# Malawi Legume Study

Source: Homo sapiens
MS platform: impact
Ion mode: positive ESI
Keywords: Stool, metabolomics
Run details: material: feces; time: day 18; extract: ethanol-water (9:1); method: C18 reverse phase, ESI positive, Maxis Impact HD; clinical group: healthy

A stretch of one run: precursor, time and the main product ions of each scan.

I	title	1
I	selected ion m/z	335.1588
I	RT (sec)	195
       m/z       Int.
---------------------
   149.056         12
   201.135         10
   212.103         17
   214.120         13
   229.135         15
   257.129        100
   258.141         10
   285.120         18
   291.104         10
   303.135         81
//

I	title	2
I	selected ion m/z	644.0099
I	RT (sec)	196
       m/z       Int.
---------------------
   113.018         11
   146.118         11
   147.952         12
   266.136         12
   312.168         12
   314.169         12
   381.137         11
   563.959         11
   567.373         12
   644.010        100
//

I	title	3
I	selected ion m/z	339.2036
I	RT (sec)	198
       m/z       Int.
---------------------
   337.105        100
//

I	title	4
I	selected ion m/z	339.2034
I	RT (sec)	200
       m/z       Int.
---------------------
   337.104        100
   339.204         16
//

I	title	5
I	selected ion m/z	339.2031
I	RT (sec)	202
       m/z       Int.
---------------------
   306.132          4
   337.104        100
   339.207         29
//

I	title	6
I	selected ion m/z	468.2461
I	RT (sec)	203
       m/z       Int.
---------------------
   262.074         11
   285.162         32
   286.169         10
   343.167         38
   344.175         53
   345.175         30
   355.160         12
   407.158         10
   452.159         11
   468.251        100
//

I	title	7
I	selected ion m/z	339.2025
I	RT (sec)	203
       m/z       Int.
---------------------
   330.199          6
   337.105        100
   339.206         25
//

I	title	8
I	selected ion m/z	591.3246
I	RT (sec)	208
       m/z       Int.
---------------------
   225.132         11
   249.071          9
   302.983          8
   343.167        100
   344.161         18
   373.134          9
   458.984          8
   479.107          8
   484.931          8
   589.305          8
//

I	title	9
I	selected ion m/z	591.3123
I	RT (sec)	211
       m/z       Int.
---------------------
   159.098          9
   161.023         10
   226.151          9
   292.200         13
   337.106         15
   343.165        100
   344.168         29
   500.296         10
   529.986         14
   591.320         83
//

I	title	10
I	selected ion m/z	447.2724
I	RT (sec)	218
       m/z       Int.
---------------------
   128.063         11
   161.131         14
   237.950         10
   391.047          8
   430.208         10
   430.277         15
   430.331        100
   431.331         25
   432.377          8
   447.269         37
//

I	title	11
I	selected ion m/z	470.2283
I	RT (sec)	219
       m/z       Int.
---------------------
   213.100         13
   317.147         13
   327.129          9
   345.146        100
   346.149         25
   353.258          9
   381.439         10
   468.249         15
   468.305         13
   468.717          9
//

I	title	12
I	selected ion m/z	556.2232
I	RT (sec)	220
       m/z       Int.
---------------------
   180.103         19
   259.110         36
   260.116         15
   261.119         15
   276.134         26
   303.167         18
   324.174         14
   367.166         22
   431.138         36
   556.223        100
//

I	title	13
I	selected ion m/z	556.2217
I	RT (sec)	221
       m/z       Int.
---------------------
   156.013         27
   180.104         37
   260.116         15
   303.170         74
   304.185         17
   324.173         11
   367.166         15
   431.139         18
   432.143         15
   556.226        100
//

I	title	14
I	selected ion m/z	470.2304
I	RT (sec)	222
       m/z       Int.
---------------------
   228.024          8
   238.969          8
   265.142          9
   267.123          7
   345.146        100
   346.144         22
   416.512          8
   468.247         12
   468.315          9
   470.230         38
//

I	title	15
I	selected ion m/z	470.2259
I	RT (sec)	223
       m/z       Int.
---------------------
   208.126         12
   213.113         16
   225.101         19
   227.120         16
   239.111         14
   269.187         12
   345.147        100
   346.151         55
   468.244         20
   470.230         80
//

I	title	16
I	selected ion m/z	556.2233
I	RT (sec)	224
       m/z       Int.
---------------------
   156.011         16
   157.014         23
   199.085         12
   217.095         14
   259.107         29
   367.168         22
   389.153         12
   390.120         13
   431.143         52
   556.222        100
//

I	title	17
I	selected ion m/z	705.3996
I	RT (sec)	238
       m/z       Int.
---------------------
   164.070         16
   217.117         25
   218.118         13
   293.136         14
   295.153         13
   301.149         15
   335.107         15
   458.208        100
   459.206         23
   644.008         40
//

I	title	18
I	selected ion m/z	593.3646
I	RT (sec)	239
       m/z       Int.
---------------------
   211.123          5
   343.167        100
   344.169         20
   345.173          7
   467.239          4
   591.318         56
//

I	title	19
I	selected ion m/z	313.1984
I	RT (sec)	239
       m/z       Int.
---------------------
    95.084          9
   131.028         11
   149.029          9
   149.057        100
   150.064          8
   246.048          8
   252.094         12
   277.083         10
   311.194         10
   313.197         64
//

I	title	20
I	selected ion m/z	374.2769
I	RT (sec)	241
       m/z       Int.
---------------------
   135.114         27
   159.119         24
   189.172         21
   211.148         17
   213.162         35
   247.170         17
   261.187         15
   355.261        100
   356.279         17
   374.277         27
//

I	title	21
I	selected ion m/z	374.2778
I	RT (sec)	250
       m/z       Int.
---------------------
   107.085         15
   133.100         15
   221.149         13
   247.171         16
   319.242         11
   337.254         18
   355.265        100
   356.264         38
   357.265         12
   374.277         32
//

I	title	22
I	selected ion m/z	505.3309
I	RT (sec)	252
       m/z       Int.
---------------------
   203.120         11
   258.112          6
   284.153          8
   327.180          6
   417.159          7
   456.488          7
   489.361          7
   494.207         10
   503.319         11
   505.335        100
//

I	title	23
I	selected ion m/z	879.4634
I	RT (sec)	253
       m/z       Int.
---------------------
   343.164         21
   464.180         15
   507.227         25
   509.246         12
   631.309         96
   632.288         13
   632.323         19
   816.998         12
   860.252         16
   879.467        100
//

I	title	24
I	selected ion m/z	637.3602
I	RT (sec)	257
       m/z       Int.
---------------------
   150.087         16
   166.093         15
   180.108         15
   222.113        100
   344.175         16
   347.196         53
   348.197         29
   492.241         16
   591.329         15
   592.287         16
//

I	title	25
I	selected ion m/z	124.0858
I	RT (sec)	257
       m/z       Int.
---------------------
    82.062          7
   107.061          4
   124.087        100
//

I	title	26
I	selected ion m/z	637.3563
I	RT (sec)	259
       m/z       Int.
---------------------
   180.101         28
   206.115         22
   222.109         63
   239.119         10
   249.088          9
   301.156         11
   345.172         16
   347.195        100
   348.208         30
   635.298          9
//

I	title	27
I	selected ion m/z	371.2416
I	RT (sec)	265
       m/z       Int.
---------------------
   158.018          9
   191.046          8
   262.925          7
   305.761          9
   347.996         10
   348.754          7
   353.256          9
   355.259          9
   358.006         16
   371.239        100
//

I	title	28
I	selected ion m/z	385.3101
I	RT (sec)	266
       m/z       Int.
---------------------
   121.101         13
   157.100         19
   159.118         12
   185.145         16
   213.163         19
   239.180         13
   349.303         15
   367.301         19
   383.274         30
   385.311        100
//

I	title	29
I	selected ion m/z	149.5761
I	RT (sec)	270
       m/z       Int.
---------------------
    97.988         58
   110.038         60
   128.019        100
   129.061         67
   132.009         46
   132.042         63
   133.079         62
   148.042         75
//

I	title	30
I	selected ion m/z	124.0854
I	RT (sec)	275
       m/z       Int.
---------------------
    84.958          5
   124.087        100
//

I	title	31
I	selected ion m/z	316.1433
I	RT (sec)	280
       m/z       Int.
---------------------
   105.034         14
   124.080          9
   149.060        100
   178.059          9
   180.104         22
   181.028          7
   196.061          6
   240.049          8
   256.273          7
   303.170         12
//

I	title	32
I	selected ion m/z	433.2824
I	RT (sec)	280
       m/z       Int.
---------------------
   133.106          6
   136.062         37
   137.045        100
   187.149          8
   269.194          6
   381.313         11
   382.318          8
   399.324         12
   418.349          6
   433.277         40
//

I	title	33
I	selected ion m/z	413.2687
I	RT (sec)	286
       m/z       Int.
---------------------
   132.033          5
   158.962          4
   166.090          3
   219.043          4
   227.114          4
   331.180          4
   397.309          4
   400.170          4
   411.312          6
   413.267        100
//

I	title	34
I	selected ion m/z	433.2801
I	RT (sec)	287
       m/z       Int.
---------------------
   121.041         10
   137.045        100
   139.052         13
   234.041          7
   280.235          6
   415.268         50
   415.306         12
   416.280          9
   417.280          8
   433.283         88
//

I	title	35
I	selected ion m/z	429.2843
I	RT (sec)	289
       m/z       Int.
---------------------
   137.046         15
   175.114          7
   183.112          6
   187.143          7
   239.185          6
   258.054          7
   302.692          9
   413.312         12
   420.694          7
   429.284        100
//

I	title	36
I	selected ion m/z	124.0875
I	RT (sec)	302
       m/z       Int.
---------------------
   101.988          3
   124.088        100
//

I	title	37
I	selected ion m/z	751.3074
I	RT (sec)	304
       m/z       Int.
---------------------
   142.128          7
   221.067          6
   250.095          7
   291.940          6
   337.109         10
   352.710          7
   368.045          6
   437.194        100
   438.195         34
   508.290          6
//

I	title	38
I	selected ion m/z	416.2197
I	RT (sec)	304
       m/z       Int.
---------------------
   119.086        100
   120.086         22
   129.054          9
   135.078         16
   317.185          8
   355.266         12
   381.993          9
   382.306          8
   399.328          9
   414.223          8
//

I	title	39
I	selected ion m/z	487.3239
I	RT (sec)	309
       m/z       Int.
---------------------
   162.113         18
   166.092         13
   203.139         11
   243.939         12
   272.925         11
   274.277         11
   349.172         13
   352.209         12
   425.094         11
   487.324        100
//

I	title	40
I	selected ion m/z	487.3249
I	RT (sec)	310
       m/z       Int.
---------------------
   219.104          9
   261.018         11
   292.025          8
   297.097          9
   347.924          9
   390.156          8
   420.237          9
   425.253         10
   445.265          8
   487.326        100
//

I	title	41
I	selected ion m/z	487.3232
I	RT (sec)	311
       m/z       Int.
---------------------
   147.116          8
   156.932          8
   161.051          8
   219.030         10
   311.236          8
   355.180          8
   391.982         11
   485.273          9
   485.404          8
   487.324        100
//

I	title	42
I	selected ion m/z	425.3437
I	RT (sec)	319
       m/z       Int.
---------------------
    85.094         15
   254.248         15
   285.205         20
   285.242        100
   286.241         30
   339.237         15
   385.029         15
   392.019         13
   394.142         12
   408.256         28
//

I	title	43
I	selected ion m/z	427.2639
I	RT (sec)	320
       m/z       Int.
---------------------
    81.064          7
   124.008          9
   128.952          9
   167.017          8
   197.084          9
   285.244        100
   286.245         26
   365.210          9
   408.243         11
   409.236         10
//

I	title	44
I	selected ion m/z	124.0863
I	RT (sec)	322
       m/z       Int.
---------------------
    83.060         12
   124.086        100
//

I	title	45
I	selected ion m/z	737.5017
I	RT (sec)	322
       m/z       Int.
---------------------
   160.005          7
   203.112          7
   238.089          7
   441.680          6
   502.150          8
   639.015          8
   690.240          6
   699.181          6
   735.537          7
   737.509        100
//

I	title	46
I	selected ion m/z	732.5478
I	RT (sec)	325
       m/z       Int.
---------------------
   157.123         13
   175.134         12
   184.071         10
   211.155         10
   221.032         11
   291.215         10
   414.180         14
   425.959         10
   715.511         17
   732.549        100
//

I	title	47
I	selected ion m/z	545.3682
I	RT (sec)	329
       m/z       Int.
---------------------
   110.075          8
   195.003          8
   246.049          9
   311.167         13
   337.071          9
   366.351          9
   423.198          9
   507.806         12
   515.047          8
   545.364        100
//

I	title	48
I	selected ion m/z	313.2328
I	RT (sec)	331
       m/z       Int.
---------------------
   109.103          6
   149.061        100
   209.109          6
   237.808          7
   254.138          9
   264.286          7
   281.200          7
   295.232          6
   296.294         16
   313.234         63
//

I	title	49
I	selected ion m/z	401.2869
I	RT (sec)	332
       m/z       Int.
---------------------
    82.941          9
   191.119          9
   330.171          9
   337.216         10
   358.370         12
   369.287          9
   379.183         11
   381.336         11
   399.320         13
   401.288        100
//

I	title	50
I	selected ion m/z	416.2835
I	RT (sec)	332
       m/z       Int.
---------------------
   123.039         12
   133.065        100
   134.068         14
   139.116         11
   151.078         13
   279.236         29
   281.139         22
   297.250         19
   331.232         10
   414.285         11
//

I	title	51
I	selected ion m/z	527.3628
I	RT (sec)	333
       m/z       Int.
---------------------
    82.922         14
    89.062         12
   106.051         14
   142.028        100
   296.951         11
   331.149         13
   341.304         48
   355.315         13
   480.214         12
   525.292         11
//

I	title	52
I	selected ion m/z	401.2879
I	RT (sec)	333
       m/z       Int.
---------------------
   109.101          7
   130.934          7
   192.098          8
   201.160          8
   309.204          9
   358.702          7
   361.441          8
   399.021          7
   399.305         12
   401.287        100
//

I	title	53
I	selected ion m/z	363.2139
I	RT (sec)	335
       m/z       Int.
---------------------
   100.036          7
   183.036          7
   205.080          7
   235.170          8
   291.717          7
   292.956         10
   300.113          8
   320.104          7
   329.905          7
   363.218        100
//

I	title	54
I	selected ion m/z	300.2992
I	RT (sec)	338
       m/z       Int.
---------------------
   252.270          6
   254.285          4
   282.280        100
   283.283         17
   284.295         19
//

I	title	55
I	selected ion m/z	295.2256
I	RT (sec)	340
       m/z       Int.
---------------------
    81.072         10
    83.088          5
   121.030          7
   129.090          7
   219.209          9
   239.129          5
   255.235          8
   265.168          7
   277.224          5
   295.223        100
//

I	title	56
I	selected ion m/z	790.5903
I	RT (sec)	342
       m/z       Int.
---------------------
   117.088         29
   181.001         16
   184.073         42
   241.092         16
   311.185         17
   465.293         20
   477.882         20
   695.291         18
   772.945         17
   790.586        100
//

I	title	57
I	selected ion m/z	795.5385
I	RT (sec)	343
       m/z       Int.
---------------------
   117.093          5
   189.077          3
   322.272          3
   324.278          7
   371.236          3
   574.199          3
   591.112          4
   791.623          3
   792.614          3
   795.545        100
//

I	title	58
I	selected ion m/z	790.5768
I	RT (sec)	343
       m/z       Int.
---------------------
   117.093        100
   145.043         42
   227.057         49
   246.910         38
   295.070         42
   337.111         44
   404.912         41
   421.234         41
   477.219         40
   788.380         41
//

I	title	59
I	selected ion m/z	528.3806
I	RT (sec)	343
       m/z       Int.
---------------------
    88.038         19
   142.026        100
   142.096          9
   142.938         38
   144.031         10
   155.018          7
   250.163          7
   341.307         19
   367.335         10
   385.341          7
//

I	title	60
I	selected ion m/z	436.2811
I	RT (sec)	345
       m/z       Int.
---------------------
   136.092         14
   139.084         16
   231.043         12
   268.261         12
   282.274         14
   299.259        100
   401.180         11
   418.171         11
   422.267         24
   436.282         59
//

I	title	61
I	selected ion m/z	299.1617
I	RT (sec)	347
       m/z       Int.
---------------------
    83.084         15
   254.285         26
   257.168         12
   257.256         18
   266.284         17
   270.278         15
   282.275        100
   283.283         19
   284.297         55
   299.163         32
//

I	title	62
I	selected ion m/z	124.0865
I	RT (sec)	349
       m/z       Int.
---------------------
   102.968          3
   124.086        100
//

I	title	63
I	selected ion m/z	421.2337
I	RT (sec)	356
       m/z       Int.
---------------------
    84.080          8
   146.981         13
   252.267         10
   270.271         10
   294.212         10
   321.147         23
   331.219         14
   350.012         11
   400.890         10
   421.234        100
//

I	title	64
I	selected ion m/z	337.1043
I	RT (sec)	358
       m/z       Int.
---------------------
   135.001          1
   173.098          1
   178.113          1
   233.121          2
   261.105          2
   296.882          1
   302.111          1
   319.194          2
   335.223          2
   337.105        100
//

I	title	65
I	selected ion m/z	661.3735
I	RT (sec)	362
       m/z       Int.
---------------------
   337.101          5
   362.297          4
   365.140          8
   466.169          4
   467.201          4
   473.272          4
   516.593          4
   558.015          5
   574.829          4
   661.376        100
//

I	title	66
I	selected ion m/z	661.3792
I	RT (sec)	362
       m/z       Int.
---------------------
   118.094          5
   201.040          4
   240.053          5
   286.068          5
   337.110          6
   337.204          4
   393.176          4
   523.472          4
   578.970          4
   661.379        100
//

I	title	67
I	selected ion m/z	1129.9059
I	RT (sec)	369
       m/z       Int.
---------------------
   149.131          6
   163.148          6
   177.165          6
   323.273          6
   341.285         11
   359.296        100
   360.299         22
   735.594          8
   753.605         34
   754.606         14
//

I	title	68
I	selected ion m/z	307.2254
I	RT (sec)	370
       m/z       Int.
---------------------
   112.995          8
   131.030          7
   163.113          7
   172.957          6
   192.999          7
   275.142          8
   305.082          7
   305.218          8
   305.243          8
   307.224        100
//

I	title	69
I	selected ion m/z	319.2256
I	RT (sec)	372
       m/z       Int.
---------------------
   125.059          2
   163.141          2
   221.262          3
   222.146          3
   224.926          2
   283.256          2
   293.212          3
   294.724          2
   317.316          4
   319.223        100
//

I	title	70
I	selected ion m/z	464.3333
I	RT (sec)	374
       m/z       Int.
---------------------
   128.955         56
   292.295         90
   327.288        100
   366.123         71
   405.234         67
   419.312         58
   420.255         60
   429.371         98
   461.272         58
   462.255         63
//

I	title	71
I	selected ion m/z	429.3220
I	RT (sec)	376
       m/z       Int.
---------------------
   125.036         10
   145.103         11
   149.097         10
   163.078         10
   191.106         15
   223.072         12
   403.802         12
   411.289         16
   411.365         10
   429.320        100
//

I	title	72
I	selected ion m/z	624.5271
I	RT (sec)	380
       m/z       Int.
---------------------
   323.257        100
   324.260         19
   622.031         13
//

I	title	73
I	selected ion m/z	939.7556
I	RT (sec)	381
       m/z       Int.
---------------------
   321.212          8
   339.222         45
   340.225          8
   345.240         26
   357.233         45
   358.236          8
   375.243         21
   639.489        100
   640.493         39
   641.494          9
//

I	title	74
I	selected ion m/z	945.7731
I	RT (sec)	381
       m/z       Int.
---------------------
   345.239        100
   346.241         19
   640.496          7
   641.497          7
   645.505         19
   646.507          8
//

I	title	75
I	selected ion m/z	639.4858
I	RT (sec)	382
       m/z       Int.
---------------------
   321.210         15
   337.102         10
   339.221        100
   340.226         15
   341.235          7
   357.232         64
   358.238         17
   359.234          6
   375.244         43
   639.489         64
//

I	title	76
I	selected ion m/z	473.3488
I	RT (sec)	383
       m/z       Int.
---------------------
   115.070          8
   166.124          8
   167.143          9
   261.743          8
   292.224          9
   295.228          8
   345.243         15
   429.240          9
   470.394         10
   473.349        100
//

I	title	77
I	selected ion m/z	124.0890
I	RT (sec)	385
       m/z       Int.
---------------------
   107.061          3
   124.087        100
//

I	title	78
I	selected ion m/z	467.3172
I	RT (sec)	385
       m/z       Int.
---------------------
   292.302         31
   296.299         12
   327.286         25
   328.292         12
   367.264         18
   368.266         13
   450.295         19
   464.312         33
   465.318         32
   467.314        100
//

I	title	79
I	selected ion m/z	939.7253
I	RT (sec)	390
       m/z       Int.
---------------------
   343.224        100
   344.227         17
   641.475         20
   642.479          8
//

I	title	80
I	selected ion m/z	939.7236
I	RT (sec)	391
       m/z       Int.
---------------------
   343.223        100
   344.226         22
   373.224          4
   635.461          5
   636.462          5
   641.477         24
   642.473         10
//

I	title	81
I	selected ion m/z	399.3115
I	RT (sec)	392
       m/z       Int.
---------------------
   102.068          5
   173.134          5
   201.156          5
   214.998          6
   286.864          6
   331.220          6
   343.225          7
   355.210          7
   374.234          6
   399.312        100
//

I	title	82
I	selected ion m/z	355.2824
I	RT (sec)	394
       m/z       Int.
---------------------
    83.087          5
    84.076          5
   131.084          5
   243.204          5
   264.280          6
   269.940          6
   285.944          5
   331.301          6
   340.845          6
   355.280        100
//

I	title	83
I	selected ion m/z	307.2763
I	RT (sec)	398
       m/z       Int.
---------------------
   107.071          9
   151.077          9
   169.048          9
   194.101         16
   202.885         10
   222.148          9
   239.159         17
   247.093          9
   266.242          9
   307.275        100
//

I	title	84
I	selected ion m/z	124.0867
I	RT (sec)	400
       m/z       Int.
---------------------
    83.061          2
   124.087        100
//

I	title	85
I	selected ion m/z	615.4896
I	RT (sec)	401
       m/z       Int.
---------------------
    89.056         39
   133.085         73
   149.135         24
   261.056         21
   264.260         23
   415.263        100
   416.269         33
   521.369         20
   540.011         21
   615.490         72
//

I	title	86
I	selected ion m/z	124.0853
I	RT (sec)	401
       m/z       Int.
---------------------
    83.048          1
    84.043          1
   107.059          2
   115.965          1
   124.087        100
//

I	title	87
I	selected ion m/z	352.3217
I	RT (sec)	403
       m/z       Int.
---------------------
    89.061         69
    95.016         66
    97.102         43
   193.110         60
   265.261         79
   282.285         41
   302.371         55
   333.334         66
   336.317         53
   352.323        100
//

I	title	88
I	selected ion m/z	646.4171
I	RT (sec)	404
       m/z       Int.
---------------------
   225.048         28
   255.270         32
   270.237         29
   286.988         35
   337.108         30
   483.227         36
   586.383         59
   588.400         31
   644.012        100
   644.330         29
//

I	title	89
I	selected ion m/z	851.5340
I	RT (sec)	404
       m/z       Int.
---------------------
   220.036          6
   275.954          6
   303.162          6
   377.265         10
   747.488          7
   798.386          7
   805.524         13
   806.530         10
   848.566          7
   851.534        100
//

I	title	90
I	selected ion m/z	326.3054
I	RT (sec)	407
       m/z       Int.
---------------------
    84.079         11
   101.062         11
   109.101         16
   121.098          9
   187.091          9
   201.031         11
   248.143         10
   279.910         10
   307.280         11
   326.309        100
//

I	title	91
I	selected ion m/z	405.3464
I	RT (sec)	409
       m/z       Int.
---------------------
   109.078          8
   208.957          7
   283.199          7
   285.173          8
   303.184         13
   321.888          8
   337.108          9
   394.693          8
   403.378         10
   405.352        100
//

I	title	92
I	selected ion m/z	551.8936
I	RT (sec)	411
       m/z       Int.
---------------------
   117.089        100
   175.138         56
   186.128         44
   271.182         41
   273.194         73
   320.825         45
   383.083         45
   415.137         45
   469.307         61
   549.161         61
//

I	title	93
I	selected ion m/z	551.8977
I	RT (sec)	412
       m/z       Int.
---------------------
   117.090        100
   175.135         46
   215.142         40
   233.176         30
   235.165         28
   273.180         44
   313.192         36
   505.293         24
   543.888         27
   550.345         26
//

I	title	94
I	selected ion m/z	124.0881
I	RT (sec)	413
       m/z       Int.
---------------------
    83.056          2
    84.048          3
   105.041          5
   107.059          2
   124.088        100
//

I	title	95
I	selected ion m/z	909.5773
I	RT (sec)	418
       m/z       Int.
---------------------
    88.048          8
   155.100          8
   255.162          8
   339.052          9
   441.271          9
   754.837          8
   863.586         17
   864.583         12
   906.623         12
   909.578        100
//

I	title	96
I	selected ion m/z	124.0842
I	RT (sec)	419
       m/z       Int.
---------------------
    84.957          2
   124.087        100
//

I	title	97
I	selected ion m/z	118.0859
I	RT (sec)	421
       m/z       Int.
---------------------
    95.509          3
   118.087        100
//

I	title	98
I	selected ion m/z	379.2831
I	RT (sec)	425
       m/z       Int.
---------------------
   113.099          9
   157.011          8
   205.111          6
   248.978          7
   282.899          9
   360.357         13
   361.355          7
   377.272          8
   377.358         27
   379.281        100
//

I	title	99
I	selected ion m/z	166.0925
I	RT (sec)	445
       m/z       Int.
---------------------
    75.981          5
   120.073          4
   124.087        100
   125.071         13
   149.056          5
//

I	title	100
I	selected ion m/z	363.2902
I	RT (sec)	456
       m/z       Int.
---------------------
    87.041          6
    90.973         13
   173.078          7
   193.199          8
   199.992          8
   226.955          9
   279.055          6
   305.160          7
   361.354         12
   363.290        100
//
